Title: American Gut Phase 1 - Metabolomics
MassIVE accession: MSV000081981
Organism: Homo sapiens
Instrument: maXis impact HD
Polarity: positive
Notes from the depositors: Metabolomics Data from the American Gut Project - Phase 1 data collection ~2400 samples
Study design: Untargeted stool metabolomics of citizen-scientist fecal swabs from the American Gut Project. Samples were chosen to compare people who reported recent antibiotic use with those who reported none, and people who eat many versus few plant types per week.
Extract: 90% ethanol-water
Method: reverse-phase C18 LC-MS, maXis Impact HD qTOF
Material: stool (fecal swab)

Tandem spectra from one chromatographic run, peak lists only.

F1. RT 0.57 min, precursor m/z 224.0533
strong (>30%): 162.0541
medium (5-30%): 134.0581 163.0592 164.0308 206.0426 206.0879
weak (<5%): 101.0578 113.0534 116.0489 136.0424 144.0431 152.1170 195.0735 206.2060

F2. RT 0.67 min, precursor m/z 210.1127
strong (>30%): 210.1093
medium (5-30%): 83.0518 107.0578 110.0584 150.0941 163.0857 164.1056 165.9606 193.0945 195.0520
weak (<5%): 82.0625 165.1142 192.1334

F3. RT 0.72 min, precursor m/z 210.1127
strong (>30%): 210.1096
medium (5-30%): 91.0503 101.0567 110.0319 111.0564 154.0880 156.0516 164.1070 165.0881 165.1129 165.2030 184.1203 189.0458 192.0230 197.0619 208.1254

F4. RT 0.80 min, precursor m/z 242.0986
strong (>30%): 242.0970
medium (5-30%): 109.0986 112.0318 112.0972 114.9816 118.0852 125.0694 150.0244 152.0811 154.0556 159.0263 175.9169 176.0790 209.0935 225.0307
weak (<5%): 220.0303

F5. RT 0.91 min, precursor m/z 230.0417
strong (>30%): 140.0632 148.0856 165.0785 170.0200 177.1349 182.9931 196.8608 203.0203 204.9658 212.1328

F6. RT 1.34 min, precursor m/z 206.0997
strong (>30%): 146.0566 188.0689
medium (5-30%): 132.0579 132.0805 143.0756 144.0791 147.0664 170.0612 180.0340
weak (<5%): 118.0631 119.0820 133.0773 144.0614 145.0764 146.0352 165.9966 188.0340 188.8297 189.0471 189.0771 190.0744 206.1024

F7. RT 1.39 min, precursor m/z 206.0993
strong (>30%): 146.0593 188.0699
medium (5-30%): 118.0627 144.0805 147.0668 170.0614 189.0722
weak (<5%): 130.0652 132.0803 136.0756 142.0638 143.0706 145.9152 160.0864 188.0135

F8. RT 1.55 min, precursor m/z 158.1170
strong (>30%): 125.0026 158.1155
medium (5-30%): 95.9700 97.0619 114.9722 140.1060 142.9787 144.9630 144.9951

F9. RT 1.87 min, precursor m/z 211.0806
strong (>30%): 211.0816
medium (5-30%): 96.0413 133.0719 139.0410 151.0405 153.0522 154.0638 169.0685 179.1134 186.9617 187.0721 187.9631 187.9872 189.0715 192.9958 195.1319 201.0930 209.0608

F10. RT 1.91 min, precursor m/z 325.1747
strong (>30%): 225.1196 325.1754
medium (5-30%): 101.0018 115.0643 130.0520 136.0783 153.0777 173.0836 177.0675 179.0804 182.0833 188.1074 189.0571 189.1006 190.0847 196.1241 220.1151 229.0552 260.1598 289.1715 294.0965 306.0897

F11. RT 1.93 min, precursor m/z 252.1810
strong (>30%): 193.1374 252.1813
medium (5-30%): 118.0200 129.0555 134.0819 136.0989 139.0849 140.0128 160.0938 162.1118 175.1228 176.1060 176.8896 195.0295 207.1188 218.1321 222.1738 234.1332 235.0631 235.1425 236.0547 240.0891

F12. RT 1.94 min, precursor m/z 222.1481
strong (>30%): 222.1464
medium (5-30%): 101.0589 117.0508 121.0980 122.0987 134.0606 136.1691 149.1326 152.9504 160.0762 176.0717 178.2218 195.0349 198.9633 204.9187 205.1977 208.0296 219.0071

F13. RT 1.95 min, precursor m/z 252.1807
strong (>30%): 175.1220 193.1318 252.1808
medium (5-30%): 121.1006 123.0888 136.0749 147.0925 153.1064 155.0629 164.0986 167.0213 169.0288 189.0599 208.1021 210.1573 218.1384 219.1356 233.1325 234.0666 235.1503
weak (<5%): 101.0587 211.0931

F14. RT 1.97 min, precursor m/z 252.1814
strong (>30%): 252.1822
medium (5-30%): 132.9862 163.0877 163.1249 175.1203 193.1348 194.1368 206.1029 210.1520 218.1262
weak (<5%): 126.1032 129.8521 147.0910 149.1054 155.1206 178.1294 195.1101 222.1741 226.0274 233.0916 234.0933 235.1312

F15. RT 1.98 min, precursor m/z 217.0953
strong (>30%): 144.0790
medium (5-30%): 84.9567 104.0704 136.0619 140.9832 145.0831 153.0506 155.0572 171.0931 181.0836 195.0182 200.0800

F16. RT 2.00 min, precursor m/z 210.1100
strong (>30%): 96.0444 210.1122
medium (5-30%): 95.0829 103.0756 107.0528 123.0037 145.0669 164.0361 175.0835 191.0608 192.0707 193.0915 204.9792

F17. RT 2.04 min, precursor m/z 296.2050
strong (>30%): 136.0737 219.1513 237.1593 296.2051
medium (5-30%): 79.0571 107.0501 119.0813 134.0849 137.0302 140.0703 165.0588 177.1029 191.1126 193.1183 197.1310 200.1521 212.1393 238.1643 245.1521 251.1783 279.1367 279.1812

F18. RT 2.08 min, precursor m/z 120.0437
strong (>30%): 120.0439
medium (5-30%): 92.0495

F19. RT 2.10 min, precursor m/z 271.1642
strong (>30%): 271.1649
medium (5-30%): 102.0627 120.0684 121.0765 126.0942 136.0729 144.0482 147.0632 152.0635 165.0047 180.0996 183.0739 190.1197 198.0746 201.1254 211.1085 211.1348 226.1631 229.1423 231.0633 254.1322 269.1946

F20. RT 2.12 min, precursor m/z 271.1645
strong (>30%): 271.1661
medium (5-30%): 85.0752 99.0419 101.0585 126.0951 136.0724 145.1083 171.1061 185.9598 193.0125 193.1173 206.0766 212.1220 214.0633 214.1471 221.1454 250.0012 253.0313 253.1333
weak (<5%): 102.8567 120.0659 253.1698

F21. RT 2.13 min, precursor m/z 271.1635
strong (>30%): 82.0656 107.0907 124.0320 134.0726 135.1172 152.0257 153.0928 154.0828 171.0888 176.0724 183.0212 184.0993 190.1215 208.9607 210.0835 211.0961 224.0632 228.0686 228.0944 233.1042 233.9218 254.1034

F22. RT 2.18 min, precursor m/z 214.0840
strong (>30%): 168.0829 214.0857
medium (5-30%): 97.0655 125.9825 130.0613 147.0454 149.9558 154.0655 155.0712 169.0875 170.0925 180.0464 192.0779 193.1253 195.0811 195.0999 196.0656 196.1169 197.0769

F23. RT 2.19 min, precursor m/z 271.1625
strong (>30%): 271.1636
medium (5-30%): 82.0620 84.0799 103.0561 103.0750 103.0919 125.8552 133.9408 136.0749 154.0775 190.1240 199.0830 201.0291 208.0952 212.1183 220.9630 226.0347 237.1483 252.0778 255.1294 260.0144 269.1304

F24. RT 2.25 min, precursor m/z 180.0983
strong (>30%): 180.0966
medium (5-30%): 84.9592 95.0475 105.0402 121.0532 134.0951 144.9767 165.0200 169.0556 178.1179

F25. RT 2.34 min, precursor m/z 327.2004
strong (>30%): 89.0582 133.0849 177.1123 327.1978
medium (5-30%): 90.0622 221.1351 283.1768 325.1726
weak (<5%): 87.0413 116.0726 117.0543 117.0924 131.0691 134.0868 165.0629 173.0979 195.1216 222.9317 227.0850 237.0291 239.1472 288.9101

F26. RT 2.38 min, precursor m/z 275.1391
strong (>30%): 275.1363
medium (5-30%): 107.0522 119.0486 131.0530 141.1092 142.9146 166.9952 171.0628 172.0830 179.0866 195.1562 226.1588 228.0774 231.0849 232.0928 234.9448 241.1128 242.0722 253.1662 258.0754 259.1136 273.1240

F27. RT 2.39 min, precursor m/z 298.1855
strong (>30%): 180.1008
medium (5-30%): 81.0166 87.0442 140.0644 165.0578 169.1117 181.1039 189.0051 192.0712 197.0921 216.0299 235.1031 235.1576 239.0544 250.1145 259.0586 262.1514 271.0742 275.0704 279.0723 279.0997 280.0732

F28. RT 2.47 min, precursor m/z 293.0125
strong (>30%): 293.0154
medium (5-30%): 146.0508 162.1337 177.0896 185.1195 187.0988 195.0392 195.0971 201.0675 205.0393 217.0616 219.1333 225.0819 228.0433 232.1159 236.1419 245.1324 251.0650 274.0614 275.1039 291.1303 291.2370

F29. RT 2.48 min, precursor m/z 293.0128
strong (>30%): 293.0170
medium (5-30%): 86.0961 118.0831 125.0203 135.1173 137.0498 138.0895 147.0897 148.0802 148.1003 154.1294 174.0780 193.0389 201.2141 214.1520 217.0971 219.0824 229.0816 274.1209 277.1404 287.2851 291.1396

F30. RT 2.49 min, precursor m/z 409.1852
strong (>30%): 407.1880
medium (5-30%): 349.1804 409.1858

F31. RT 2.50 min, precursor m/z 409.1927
strong (>30%): 407.1877
medium (5-30%): 349.1824
weak (<5%): 350.1895 409.1924

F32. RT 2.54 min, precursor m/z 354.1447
strong (>30%): 150.0526 152.0674 225.0883 281.1265 354.1396
medium (5-30%): 122.0642 130.0602 148.1100 159.0950 163.0873 164.0681 240.1270 249.0978 250.1027 264.1145 275.1183 279.1145 280.1184 292.1471 293.1305 310.1486 335.1805

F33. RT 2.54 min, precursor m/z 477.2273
strong (>30%): 477.2313
medium (5-30%): 87.0444 152.0735 175.0913 208.9932 225.0781 239.1277 249.1386 261.9756 270.1329 291.0522 293.0120 332.0879 338.3936 358.1706 367.1204 386.0208 433.3839 446.9021 461.2920 473.1366 475.2749

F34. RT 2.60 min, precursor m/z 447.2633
strong (>30%): 103.0371 429.2330
medium (5-30%): 87.0427 89.0593 104.0412 133.0854 147.0644 175.0971 177.1106 191.0914 221.1375 383.2347 393.2126 430.2357 431.2369 447.2620
weak (<5%): 131.0704 235.1204 323.1617 385.2094 411.2185 411.2454

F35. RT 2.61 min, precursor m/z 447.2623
strong (>30%): 103.0375 429.2318
medium (5-30%): 87.0437 89.0585 133.0853 147.0662 177.1092 191.0912 221.1388 235.1137 430.2369 447.2617
weak (<5%): 131.0670 163.0943 175.0939 207.1209 279.1428 383.2222 385.2036 393.2068 411.2281 431.2350

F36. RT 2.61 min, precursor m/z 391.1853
strong (>30%): 273.1222 391.1859
medium (5-30%): 173.0684 245.1308
weak (<5%): 111.0474 145.0766 149.0210 186.0745 194.0534 210.1077 210.1337 227.1120 242.0454 246.1334 262.1273 274.1249 275.1763 282.9419 291.1349 372.2245 373.2067 376.1741

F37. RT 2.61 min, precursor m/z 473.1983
strong (>30%): 473.1972
medium (5-30%): 85.0558 144.0812 161.0570 177.1089 185.1634 193.0423 203.8207 253.1377 263.9669 301.1860 325.1458 376.1282 388.1249 395.1286 407.0111 442.1080 453.2014 458.1555 459.2137 471.2211
weak (<5%): 322.0146

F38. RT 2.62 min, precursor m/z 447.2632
strong (>30%): 103.0378 429.2325
medium (5-30%): 87.0422 89.0583 133.0844 147.0648 177.1110 191.0917 235.1149 279.1427 411.2213 430.2357 447.2614
weak (<5%): 90.0609 175.0947 236.1176 323.1679 341.1774 383.2266 384.2434 393.2165 431.2361

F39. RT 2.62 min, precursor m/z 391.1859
strong (>30%): 273.1234 391.1865
medium (5-30%): 173.0684 245.1252 291.1319
weak (<5%): 135.0732 160.0734 170.0818 223.0964 226.1097 227.1126 228.1258 247.1446 251.9177 262.1307 270.2010 274.1259 300.2088 325.6890 341.0988 389.1856 389.2557

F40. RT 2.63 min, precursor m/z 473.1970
strong (>30%): 473.1944
medium (5-30%): 131.0043 133.0483 139.1157 175.0331 184.0799 188.0618 243.1250 257.1066 286.2454 294.9895 305.1213 326.1960 344.0582 350.1103 361.1894 366.2487 382.2127 412.1518 414.2831 434.1682 470.2235

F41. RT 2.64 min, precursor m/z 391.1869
strong (>30%): 391.1880
medium (5-30%): 245.1281 273.1208 274.1278
weak (<5%): 89.0563 113.0975 133.0992 143.0473 151.0367 161.0694 173.0679 212.1550 228.1279 276.9277 291.1311 340.9915 343.1083 343.3798 354.1840 374.1707 389.1603 389.1966

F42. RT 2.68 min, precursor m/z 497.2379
strong (>30%): 497.2350
medium (5-30%): 191.0804 265.1005 495.2386
weak (<5%): 151.0980 163.1224 194.0780 243.1250 245.1413 277.0723 286.1133 293.1143 297.1418 311.0124 379.0798 391.0995 401.1341 446.1286 459.0492 461.6656 476.2314 495.3769

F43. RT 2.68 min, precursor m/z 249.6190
strong (>30%): 139.0515 161.0613 163.0280 181.0371 183.0745 205.0916 207.0536 227.1029 233.0668
medium (5-30%): 137.0982 144.9972 157.0134 174.0689 181.1632 183.8645 189.0408 189.0710 196.0817 215.0584 226.8633 238.9557 246.0243

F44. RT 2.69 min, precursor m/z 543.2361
strong (>30%): 497.2228
medium (5-30%): 117.0540 167.1208 182.1165 211.1306 218.0125 233.0711 251.0786 277.1054 301.1035 303.0832 317.0730 327.1202 409.1774 432.3178 452.4852 453.2011 454.2024 455.2160 498.2314 511.0012 513.2007

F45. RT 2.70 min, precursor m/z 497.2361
strong (>30%): 495.2419
medium (5-30%): 437.2354 497.2359
weak (<5%): 438.2348

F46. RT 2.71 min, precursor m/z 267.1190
strong (>30%): 267.1171
medium (5-30%): 85.0270 109.1004 120.0794 121.0566 127.0377 133.0623 136.0399 145.0987 148.0936 167.0846 173.1153 174.0904 177.0502 182.0845 187.1278 203.0431 205.1259 221.1244 222.1100 225.2116 250.1278

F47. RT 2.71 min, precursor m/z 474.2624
strong (>30%): 89.0591 133.0853 459.2796
medium (5-30%): 177.1117 221.1375 460.2858
weak (<5%): 87.0434 103.0378 134.0899 147.0634 175.0965 191.0913 265.1659 371.2294 415.2546

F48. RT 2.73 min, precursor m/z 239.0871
strong (>30%): 239.0897
medium (5-30%): 89.0631 117.0664 141.0075 182.7826 193.0952 198.0743 205.0381 211.0688 218.0580 223.0747 225.0381 230.1707
weak (<5%): 203.0866 210.0331 217.8848

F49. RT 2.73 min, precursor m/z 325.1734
strong (>30%): 136.0752 164.0702 182.0801
medium (5-30%): 83.0832 124.0754 126.0903 137.0754 165.0737 183.0836
weak (<5%): 101.0574 122.0584 176.2189 181.1036 197.1167 238.0361 250.1136 265.0792 278.0991 301.0984 307.1942 323.1651 323.2031

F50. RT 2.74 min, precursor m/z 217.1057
strong (>30%): 173.0779 217.1044
medium (5-30%): 126.0975 129.0559 143.1197 149.0090 178.0497 181.0913 199.0868 202.0477 205.9885
weak (<5%): 111.0437 155.0582 181.1204

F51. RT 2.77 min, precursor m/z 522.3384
strong (>30%): 89.0589 133.0849 503.3055 520.3329
medium (5-30%): 177.1108 221.1369 504.3082 505.3123 522.3378
weak (<5%): 87.0437 134.0880 265.1628 309.1884 415.2487 459.2798

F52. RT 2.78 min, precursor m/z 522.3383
strong (>30%): 89.0591 133.0850 503.3056 520.3326
medium (5-30%): 177.1117 221.1374 504.3083 505.3100
weak (<5%): 87.0442 90.0624 131.0690 134.0886 265.1619 309.1890 353.2201 459.2776 522.3375

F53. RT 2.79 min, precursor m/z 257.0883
strong (>30%): 257.0878
medium (5-30%): 107.0501 117.0683 128.0700 138.0549 144.0935 154.9684 158.1140 159.0797 166.1187 181.1227 196.0867 197.0569 198.0216 206.0823 207.0680 234.0663 239.1474 255.1123

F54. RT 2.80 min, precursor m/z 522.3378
strong (>30%): 89.0593 133.0847 503.3061 520.3323
medium (5-30%): 177.1107 221.1382 504.3095 505.3136 522.3383
weak (<5%): 87.0434 134.0889 175.0955 265.1635 309.1910 459.2774

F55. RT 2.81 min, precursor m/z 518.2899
strong (>30%): 89.0577 133.0843 503.3059
medium (5-30%): 87.0433 177.1123 221.1358 309.1876 504.3055
weak (<5%): 90.0631 103.0378 131.0694 175.0964 178.1138 235.1132 265.1672 397.2479 459.2822 505.3126

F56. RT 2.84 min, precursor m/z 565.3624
strong (>30%): 89.0591 133.0851 547.3318 548.3362 565.3625
medium (5-30%): 177.1112 549.3368
weak (<5%): 87.0439 90.0620 131.0692 134.0869 175.0936 178.1170 221.1401 265.1614 283.1718 309.1889 353.2179 503.3026

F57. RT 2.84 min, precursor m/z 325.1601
strong (>30%): 126.0905 263.1621 307.1517 325.1642
medium (5-30%): 83.0875 98.0931 117.1599 124.0752 136.0779 137.0780 164.0707 168.0630 182.0795 200.0928 220.0683 264.1613 277.1007 283.1244 308.1660 323.1296 323.1484 323.1972

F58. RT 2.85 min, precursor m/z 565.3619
strong (>30%): 89.0590 133.0847 547.3317 565.3615
medium (5-30%): 177.1109 221.1370 548.3356 549.3384
weak (<5%): 87.0435 90.0633 134.0879 265.1650 309.1901 353.2151

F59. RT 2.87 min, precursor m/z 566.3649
strong (>30%): 547.3326 564.3588
medium (5-30%): 89.0593 133.0848 177.1108 548.3353 566.3656
weak (<5%): 87.0435 221.1364 265.1639 549.3362

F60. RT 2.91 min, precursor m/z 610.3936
strong (>30%): 89.0588 133.0848 591.3586 608.3852
medium (5-30%): 177.1120 592.3634 610.3913
weak (<5%): 87.0440 134.0894 178.1149 221.1379

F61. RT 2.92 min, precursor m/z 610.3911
strong (>30%): 591.3583 608.3852
medium (5-30%): 89.0591 133.0850 177.1111 592.3618 610.3899
weak (<5%): 87.0432 221.1381 593.3669

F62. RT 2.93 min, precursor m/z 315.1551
strong (>30%): 315.1575
medium (5-30%): 89.0591 166.0903 183.0762 207.0542 251.0773 271.1238 277.0945 293.1384
weak (<5%): 134.0905 145.0147 181.0371 189.0385 199.1279 210.1165 218.0962 221.1373 225.0671 233.0636 234.0718 296.1843 307.1725

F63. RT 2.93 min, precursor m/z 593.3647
strong (>30%): 89.0589 133.0849 591.3589
medium (5-30%): 177.1111 221.1367 265.1630 309.1892 593.3660
weak (<5%): 87.0428 117.0895 131.0715 134.0896 175.0927 222.1380 283.1705 327.2024 353.2173 397.2415 415.2509 441.2716 503.3076 547.3234
